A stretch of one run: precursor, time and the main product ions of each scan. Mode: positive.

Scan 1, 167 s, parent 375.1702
263.046[513]
319.108[1000]
375.171[520]

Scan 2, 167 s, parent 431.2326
98.984[37]
263.045[422]
319.108[1000]
375.170[656]

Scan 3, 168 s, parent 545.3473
235.255[157]
345.274[156]
352.252[198]
356.337[153]
373.211[402]
391.255[194]
425.306[136]
427.754[193]
430.308[151]
436.443[140]
453.479[251]
468.255[113]
471.934[286]
481.724[219]
482.508[245]
483.329[112]
485.375[192]
487.469[376]
490.475[111]
499.353[302]
500.389[1000]
503.346[426]
509.593[153]
513.360[170]
515.107[401]
527.388[965]
528.359[444]
529.250[146]

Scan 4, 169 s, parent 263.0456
113.059[79]
115.090[98]
116.127[37]
134.105[70]
147.138[34]
151.037[42]
161.119[134]
165.036[33]
170.153[28]
184.168[53]
189.175[99]
191.985[44]
193.057[77]
202.161[122]
207.109[66]
210.136[36]
217.176[116]
219.193[159]
244.257[206]
245.219[1000]
246.231[32]

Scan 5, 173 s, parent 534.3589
97.120[32]
129.053[28]
133.160[25]
206.999[30]
260.722[33]
282.975[28]
297.016[30]
319.086[30]
320.886[31]
375.170[138]
376.174[844]
377.177[1000]
415.194[40]
431.226[103]
432.236[459]
433.239[993]
447.216[31]
471.282[37]
488.295[64]
489.302[415]
534.361[108]

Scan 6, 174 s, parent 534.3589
376.241[10]
431.241[27]
432.253[132]
433.224[207]
487.464[33]
488.341[405]
489.281[1000]
490.180[23]

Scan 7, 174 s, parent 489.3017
99.074[16]
119.869[15]
149.050[15]
155.011[21]
209.008[15]
320.111[81]
321.115[85]
374.155[20]
375.170[96]
376.174[624]
377.177[1000]
432.236[71]
433.240[292]
453.958[13]

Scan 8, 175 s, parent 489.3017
335.249[13]
375.136[18]
376.162[81]
377.150[119]
431.286[29]
432.272[295]
433.222[1000]
433.872[53]
471.268[15]

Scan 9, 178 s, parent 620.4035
132.085[88]
393.271[62]
448.286[101]
449.248[165]
467.374[100]
487.377[206]
495.231[155]
510.331[98]
520.100[58]
522.377[107]
528.291[63]
529.257[83]
540.926[73]
557.443[69]
560.417[91]
561.362[90]
562.472[90]
564.113[234]
565.230[90]
567.265[65]
575.440[122]
576.489[87]
584.480[107]
585.358[83]
586.348[65]
588.394[125]
602.324[1000]
603.349[896]

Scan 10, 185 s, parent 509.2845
184.097[65]
281.201[49]
326.168[49]
337.222[501]
363.255[48]
385.058[53]
387.118[47]
415.401[74]
422.272[70]
436.396[91]
438.444[57]
445.300[54]
446.400[104]
449.269[311]
450.285[130]
451.279[72]
453.251[558]
454.251[187]
463.250[179]
464.316[170]
465.349[52]
473.462[402]
474.336[51]
482.347[67]
490.599[377]
491.388[1000]
492.323[310]
499.969[98]

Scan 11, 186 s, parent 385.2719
91.054[290]
93.070[260]
95.085[207]
103.075[517]
104.078[128]
105.069[152]
107.085[169]
109.101[86]
111.043[67]
117.069[163]
119.085[188]
121.101[89]
129.069[75]
131.085[234]
133.100[143]
145.101[119]
147.116[105]
157.100[62]
159.116[130]
171.116[78]
173.133[60]
183.116[57]
185.131[63]
201.162[55]
293.226[84]
311.236[82]
367.231[60]
385.269[1000]

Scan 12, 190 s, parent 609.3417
123.078[29]
268.301[21]
311.204[20]
325.352[19]
327.138[14]
353.345[12]
355.067[86]
431.289[112]
468.262[12]
469.574[11]
485.792[17]
487.338[1000]
488.387[24]
489.221[12]
491.583[18]
521.468[13]
546.413[26]
549.178[38]
564.459[39]
572.845[18]
573.621[17]
574.581[19]
577.370[12]
590.665[71]
591.612[209]
592.532[411]
593.242[20]
601.148[27]

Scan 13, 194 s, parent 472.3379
175.152[41]
209.152[21]
211.138[20]
269.260[21]
277.308[23]
307.231[18]
311.156[21]
315.275[40]
319.176[26]
322.078[21]
337.236[28]
349.157[20]
367.343[27]
391.271[77]
398.277[26]
399.251[1000]
400.240[63]
409.226[177]
412.365[27]
414.245[35]
419.250[31]
427.252[354]
428.428[26]
436.674[48]
437.364[56]
440.169[27]
454.372[205]
455.252[244]

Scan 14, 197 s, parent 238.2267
105.052[123]
106.135[47]
107.148[44]
108.148[47]
109.133[43]
123.900[99]
124.998[61]
133.170[140]
152.980[94]
157.006[312]
167.164[810]
169.984[101]
171.012[267]
172.023[239]
173.071[72]
177.058[1000]
178.892[625]
192.076[37]
193.221[85]
194.173[141]
195.038[482]
202.180[120]
208.155[83]
209.196[135]
216.132[114]
220.187[569]
221.211[124]
222.279[66]

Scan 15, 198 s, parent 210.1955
91.036[234]
105.971[67]
109.044[17]
116.967[32]
117.971[20]
123.981[135]
134.997[25]
139.122[102]
145.856[16]
148.925[43]
149.013[140]
150.020[102]
151.057[429]
165.992[370]
169.985[96]
170.160[14]
180.951[307]
192.952[57]
193.133[38]
210.195[1000]

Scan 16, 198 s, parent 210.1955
128.023[67]
139.080[47]
145.002[39]
150.065[218]
150.991[1000]
151.959[16]
162.972[48]
165.035[138]
165.844[43]
178.115[28]
180.849[23]
183.128[16]
187.098[28]
188.158[11]
189.104[25]
191.984[635]
193.091[76]
202.174[21]

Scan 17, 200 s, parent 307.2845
104.113[56]
105.071[24]
128.893[28]
159.850[54]
160.950[18]
174.909[116]
175.953[14]
185.897[86]
186.916[38]
202.967[25]
210.958[38]
224.941[521]
225.929[168]
231.022[15]
236.138[17]
240.990[26]
247.095[81]
248.017[52]
249.072[21]
261.046[18]
262.330[20]
263.072[42]
264.026[1000]
264.955[35]
271.175[17]
275.147[32]
289.138[184]
290.131[42]

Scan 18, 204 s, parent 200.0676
98.961[34]
98.975[44]
113.984[29]
114.981[30]
116.971[67]
117.975[16]
131.996[17]
132.035[13]
132.997[20]
140.994[549]
157.974[172]
158.967[64]
158.978[287]
175.984[45]
176.988[79]
179.905[14]
183.783[15]
190.808[14]
200.067[1000]

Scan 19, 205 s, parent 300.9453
99.104[72]
104.107[122]
120.966[75]
132.094[52]
135.128[62]
136.940[1000]
159.007[67]
180.962[71]
182.162[63]
185.127[151]
191.851[61]
201.017[83]
212.066[64]
215.046[127]
229.047[161]
234.896[125]
236.069[65]
238.065[154]
240.100[157]
241.101[140]
257.006[164]
258.900[87]
266.089[283]
267.096[129]
268.085[566]
269.093[109]
298.104[641]
299.108[555]

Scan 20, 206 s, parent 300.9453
104.128[44]
136.892[245]
147.075[23]
155.193[18]
160.044[19]
169.098[24]
191.034[37]
197.147[20]
202.978[95]
213.010[36]
215.169[41]
215.962[19]
218.974[1000]
229.128[94]
230.084[58]
237.202[29]
240.119[69]
241.000[278]
256.200[45]
257.093[118]
258.081[49]
266.329[20]
269.118[31]
272.122[47]
274.158[17]
283.164[180]
284.187[88]
298.073[103]

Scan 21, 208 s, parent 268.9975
81.046[10]
109.110[26]
123.017[10]
127.004[15]
137.103[11]
141.052[28]
149.177[15]
151.075[22]
155.143[43]
161.077[11]
163.168[11]
176.910[12]
182.060[12]
186.955[12]
191.221[14]
205.230[34]
209.102[20]
215.150[31]
223.152[52]
224.932[264]
233.106[162]
234.141[12]
241.049[19]
251.151[1000]
251.970[71]

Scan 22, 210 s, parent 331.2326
110.069[12]
116.090[11]
185.085[1000]
187.093[96]
199.094[216]
256.159[125]

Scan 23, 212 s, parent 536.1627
147.065[20]
149.044[559]
167.055[122]
221.083[110]
223.062[94]
225.042[37]
239.094[60]
281.050[740]
297.080[12]
299.061[1000]
326.965[60]
341.016[96]
344.975[235]
355.069[25]
359.027[159]
399.001[10]
415.035[449]
476.870[18]
503.108[16]

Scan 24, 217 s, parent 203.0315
101.030[17]
121.128[26]
129.030[91]
142.975[71]
147.114[23]
156.097[12]
158.101[32]
159.128[147]
161.122[138]
161.956[1000]
162.897[32]
168.031[19]
175.120[26]
185.110[85]
186.119[111]

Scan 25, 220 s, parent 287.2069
140.889[19]
155.068[147]
172.114[18]
177.034[609]
178.001[18]
185.129[32]
187.191[32]
189.086[23]
205.026[117]
207.144[21]
213.118[18]
215.156[15]
223.163[22]
225.094[36]
227.070[123]
228.149[27]
230.192[33]
231.152[31]
241.159[17]
242.261[22]
243.121[65]
244.271[34]
251.143[20]
255.113[1000]
256.088[21]
257.271[20]
269.136[113]
270.201[214]

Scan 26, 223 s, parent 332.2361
110.092[26]
185.101[751]
186.101[1000]
187.105[744]
188.099[92]
189.113[63]
199.136[120]
200.123[167]
201.123[142]
202.241[10]
203.173[12]
256.279[76]
257.194[150]
258.214[154]
276.189[14]
290.274[18]
291.273[10]
315.251[24]

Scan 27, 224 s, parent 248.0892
99.096[10]
162.040[10]
171.166[11]
178.199[20]
179.065[23]
188.112[65]
189.168[14]
200.059[28]
203.112[170]
204.081[182]
205.013[1000]
205.934[13]
216.155[18]
219.208[48]
220.088[10]
221.796[12]
230.202[112]
231.085[63]

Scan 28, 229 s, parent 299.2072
137.061[44]
155.053[163]
163.067[36]
185.214[67]
186.115[22]
187.162[43]
198.093[1000]
199.116[129]
203.111[19]
210.135[36]
215.192[87]
225.126[33]
227.262[35]
228.089[22]
235.202[24]
239.154[90]
240.213[56]
243.159[22]
253.031[63]
254.086[114]
255.002[46]
256.125[157]
258.226[33]
263.171[112]
267.129[153]
271.189[29]
281.196[568]
282.220[81]

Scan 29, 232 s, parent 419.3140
100.090[25]
127.070[571]
149.011[157]
199.160[250]
265.258[61]
275.064[1000]
275.708[47]
288.150[30]
293.128[423]
315.853[20]
320.201[441]
324.230[27]
333.097[23]
343.894[24]
348.335[69]
356.274[28]
358.230[28]
360.035[36]
373.896[98]
375.121[155]
377.160[25]
383.238[69]
387.241[97]
389.284[38]
392.175[20]
398.390[28]
401.334[241]
402.219[72]

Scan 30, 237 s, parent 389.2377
116.144[11]
128.034[13]
130.121[22]
185.122[53]
199.109[167]
211.149[16]
243.136[95]
245.228[27]
274.133[18]
288.214[1000]
300.259[22]
314.179[66]
325.275[11]
346.313[20]
357.264[103]
371.428[24]

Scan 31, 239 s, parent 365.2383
156.138[61]
174.148[1000]
192.159[11]
224.102[15]
232.190[19]
256.128[163]
288.154[24]

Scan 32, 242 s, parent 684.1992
131.904[17]
149.044[286]
166.798[16]
167.054[55]
207.029[21]
221.083[292]
223.063[32]
225.042[292]
239.093[157]
266.998[30]
281.051[102]
285.008[189]
299.061[122]
341.016[522]
355.068[501]
359.027[1000]
400.983[98]
415.034[26]
418.992[51]
429.086[299]
443.697[19]
451.856[16]
457.423[19]
475.002[45]

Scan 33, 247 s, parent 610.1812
149.044[211]
150.043[45]
167.055[52]
204.115[22]
221.083[277]
222.084[154]
239.094[153]
240.094[74]
266.994[43]
281.050[117]
281.699[22]
282.050[110]
285.008[272]
286.008[222]
299.060[160]
300.060[141]
344.974[32]
345.976[60]
355.068[665]
356.069[1000]
400.981[49]
401.983[142]
415.036[41]
416.034[84]
418.990[49]
419.993[88]
487.711[24]
487.751[22]

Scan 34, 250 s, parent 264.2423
98.093[30]
128.090[71]
136.062[30]
139.919[54]
145.094[117]
151.113[82]
155.059[68]
164.122[56]
178.077[89]
182.966[32]
191.197[129]
193.122[1000]
194.204[59]
205.142[157]
207.120[38]
218.129[141]
219.162[252]
221.186[180]
222.068[48]
223.243[71]
229.194[58]
232.158[81]
236.183[55]
237.160[83]
243.162[85]
246.180[684]
247.171[345]
248.131[28]

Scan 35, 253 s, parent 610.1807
149.044[157]
167.054[41]
221.083[263]
225.042[24]
239.093[131]
266.997[32]
268.977[14]
281.050[149]
285.008[308]
299.060[199]
344.975[53]
355.068[1000]
373.079[17]
400.983[111]
415.034[89]
418.992[61]
425.326[41]
489.052[20]

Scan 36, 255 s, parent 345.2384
106.873[10]
115.154[11]
116.070[552]
117.073[271]
118.074[150]
130.085[29]
131.089[20]
156.137[27]
159.113[24]
160.116[28]
185.127[53]
197.126[15]
198.131[21]
199.144[113]
200.146[138]
201.159[863]
202.162[1000]
203.164[977]
246.855[11]
270.895[11]
273.255[12]
327.227[14]
345.238[906]

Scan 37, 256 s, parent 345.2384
116.069[34]
117.048[10]
118.040[13]
159.138[14]
160.194[11]
185.135[27]
198.247[11]
199.170[84]
200.114[93]
201.100[789]
202.104[830]
203.097[1000]
204.107[14]
213.191[12]
256.264[12]
270.212[41]
282.146[19]
285.229[23]
288.277[12]
300.231[29]
300.956[10]
302.979[18]
313.181[11]
327.161[145]

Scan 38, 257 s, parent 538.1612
149.044[842]
150.043[137]
151.041[235]
167.054[206]
198.083[42]
221.083[80]
222.086[59]
223.078[111]
239.092[81]
241.086[43]
281.050[724]
282.050[275]
283.047[792]
299.060[925]
300.060[389]
301.057[1000]
328.961[60]
343.016[124]
344.975[122]
345.972[73]
346.972[347]
359.026[66]
361.025[207]
415.037[71]
416.035[91]
417.034[733]
446.434[39]
505.103[42]

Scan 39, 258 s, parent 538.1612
280.996[122]
282.100[63]
282.982[145]
297.186[11]
417.141[13]
433.296[13]
457.367[11]
475.333[19]
479.736[12]
493.473[20]
504.177[31]
505.110[350]
506.051[12]
521.049[1000]
522.117[32]

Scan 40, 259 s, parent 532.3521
109.997[25]
180.099[29]
210.807[26]
259.992[27]
263.750[33]
319.108[119]
375.170[1000]
431.232[247]
472.881[46]

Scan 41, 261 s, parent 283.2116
123.132[14]
130.056[14]
149.118[11]
169.165[13]
177.202[17]
185.121[14]
195.202[15]
199.087[1000]
200.093[11]
209.133[19]
211.137[11]
213.095[16]
223.015[39]
226.979[26]
229.121[18]
237.278[31]
239.188[10]
241.134[22]
242.023[14]
247.229[114]
251.240[12]
252.973[11]
254.120[13]
254.979[22]
265.170[467]
265.991[30]

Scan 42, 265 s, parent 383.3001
139.024[14]
175.085[31]
187.195[17]
225.030[18]
251.254[17]
255.075[15]
263.109[14]
271.200[25]
273.242[23]
275.250[23]
295.987[14]
298.980[13]
300.702[19]
320.236[13]
323.290[54]
325.252[1000]
326.251[34]
327.239[15]
333.046[22]
337.202[33]
338.215[76]
339.172[36]
340.137[19]
347.167[41]
351.114[39]
355.320[13]
365.315[149]
366.296[115]

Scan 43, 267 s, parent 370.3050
161.011[53]
171.144[51]
183.844[53]
195.105[117]
198.861[72]
207.087[341]
252.112[54]
257.123[47]
269.118[67]
289.277[46]
293.141[195]
300.175[47]
306.160[78]
307.123[371]
311.147[144]
312.050[75]
314.183[48]
325.206[1000]
326.101[292]
326.993[47]
328.154[117]
329.073[525]
335.155[122]
338.066[76]
343.290[48]
352.290[558]
353.251[415]
355.022[200]

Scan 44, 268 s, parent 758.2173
147.067[81]
149.044[816]
167.055[177]
184.073[294]
187.812[46]
221.083[460]
225.042[351]
239.094[262]
248.097[49]
275.285[47]
281.050[669]
285.008[288]
285.278[50]
299.060[1000]
326.865[48]
341.017[388]
344.974[315]
355.068[157]
359.027[629]
400.979[62]
415.034[179]
426.038[52]
460.957[64]
684.956[54]

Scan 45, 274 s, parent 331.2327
116.112[13]
185.100[1000]
185.906[19]
187.075[92]
199.130[204]
253.013[71]
255.015[38]
256.232[149]
267.945[14]
271.175[19]
286.185[11]
288.241[11]
296.250[36]
299.260[12]
313.243[36]
314.222[10]

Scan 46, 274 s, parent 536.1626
147.065[31]
149.044[555]
167.055[146]
221.083[122]
223.062[97]
225.041[39]
239.093[60]
281.050[762]
297.082[11]
299.060[1000]
326.964[57]
341.016[103]
344.975[226]
355.068[29]
359.027[151]
415.035[457]
503.101[24]

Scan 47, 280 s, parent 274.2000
116.070[16]
128.070[40]
159.006[13]
159.042[14]
173.128[78]
186.053[14]
201.016[152]
203.031[1000]
214.084[82]
231.063[51]

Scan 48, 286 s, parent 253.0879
99.099[32]
111.105[31]
123.111[17]
132.980[16]
135.066[16]
141.133[28]
149.033[20]
151.140[60]
153.081[72]
165.110[21]
166.172[20]
171.177[13]
173.189[21]
175.119[43]
176.934[27]
179.136[34]
193.176[127]
195.097[302]
197.110[99]
207.163[134]
208.080[26]
209.060[68]
211.078[99]
211.960[23]
217.062[159]
225.221[44]
235.125[1000]
236.287[38]

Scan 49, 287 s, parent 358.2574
144.077[102]
145.009[229]
155.193[337]
156.154[105]
185.161[117]
214.098[95]
221.208[104]
237.198[97]
239.255[95]
246.260[160]
249.211[126]
260.104[90]
274.323[173]
278.283[184]
281.940[196]
289.086[114]
296.311[282]
299.019[336]
300.253[381]
313.308[341]
314.291[1000]
316.708[330]
318.177[96]
324.295[157]
327.305[205]
341.334[584]
342.215[462]
343.347[101]

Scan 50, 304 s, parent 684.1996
106.882[25]
133.865[23]
149.044[457]
165.206[22]
167.055[112]
172.023[24]
198.234[25]
210.082[22]
221.083[422]
223.060[35]
225.041[422]
229.942[22]
239.093[181]
253.775[22]
266.997[44]
281.050[108]
285.008[436]
299.061[185]
324.985[93]
341.016[550]
342.995[57]
355.068[278]
355.347[24]
359.027[1000]
400.914[24]
400.983[124]
418.991[67]
663.441[26]

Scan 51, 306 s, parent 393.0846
135.078[61]
149.049[203]
151.027[99]
154.991[1000]
168.021[95]
239.238[308]
277.139[68]
279.316[72]
281.153[145]
291.240[105]
312.219[68]
328.978[165]
330.299[170]
333.147[263]
334.029[121]
335.317[58]
336.404[77]
337.023[810]
338.368[60]
348.255[191]
349.318[208]
356.913[109]
358.338[56]
360.671[134]
361.291[141]
374.668[299]
375.308[554]
376.262[147]

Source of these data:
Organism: Mus musculus
Instrument: LTQ Orbitrap Velos Pro
Time: 2 days
Method: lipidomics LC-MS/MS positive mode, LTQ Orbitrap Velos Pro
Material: lung
Project: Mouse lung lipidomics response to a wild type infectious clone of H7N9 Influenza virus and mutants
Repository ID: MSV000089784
